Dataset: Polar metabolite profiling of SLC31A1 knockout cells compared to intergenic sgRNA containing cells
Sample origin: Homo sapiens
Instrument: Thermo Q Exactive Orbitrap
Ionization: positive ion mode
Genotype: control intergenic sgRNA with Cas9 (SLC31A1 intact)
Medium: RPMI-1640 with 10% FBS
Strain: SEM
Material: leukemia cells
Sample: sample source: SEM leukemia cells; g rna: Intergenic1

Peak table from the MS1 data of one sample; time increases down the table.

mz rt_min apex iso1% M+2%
152.082 2.31 6.3e5 - -
194.104 2.31 6.2e5 - -
110.071 2.31 5.5e5 - -
97.076 2.31 5.5e5 - -
193.108 2.31 5.3e5 - -
163.098 2.31 5.1e5 - -
181.108 2.31 4.9e5 - -
141.077 2.31 4.6e5 - -
195.088 2.31 4.6e5 - -
122.071 2.31 4.5e5 - -
208.119 2.31 4.4e5 - -
197.103 2.31 4.4e5 - -
191.093 2.31 4.3e5 - -
139.098 2.31 4.3e5 - -
175.098 2.31 4.3e5 - -
209.103 2.31 4.3e5 - -
153.077 2.31 4.2e5 - -
142.061 2.31 4.1e5 - -
207.124 2.31 4.0e5 - -
128.082 2.31 3.9e5 - -
145.097 2.31 3.6e5 - -
113.071 2.31 3.6e5 - -
168.077 2.31 3.5e5 - -
183.088 2.31 3.3e5 - -
182.092 2.31 3.3e5 - -
164.093 2.31 3.3e5 - -
114.066 2.31 3.2e5 - -
178.109 2.31 3.2e5 - -
180.088 2.31 3.2e5 - -
205.108 2.31 3.2e5 - -
232.119 2.31 3.0e5 - -
164.082 2.31 2.9e5 - -
134.071 2.31 2.8e5 - -
202.109 2.31 2.7e5 - -
138.103 2.31 2.7e5 - -
168.113 2.31 2.6e5 - -
124.051 2.31 2.6e5 - -
184.108 2.31 2.6e5 - -
185.103 2.31 2.5e5 - -
148.087 2.31 2.4e5 - -
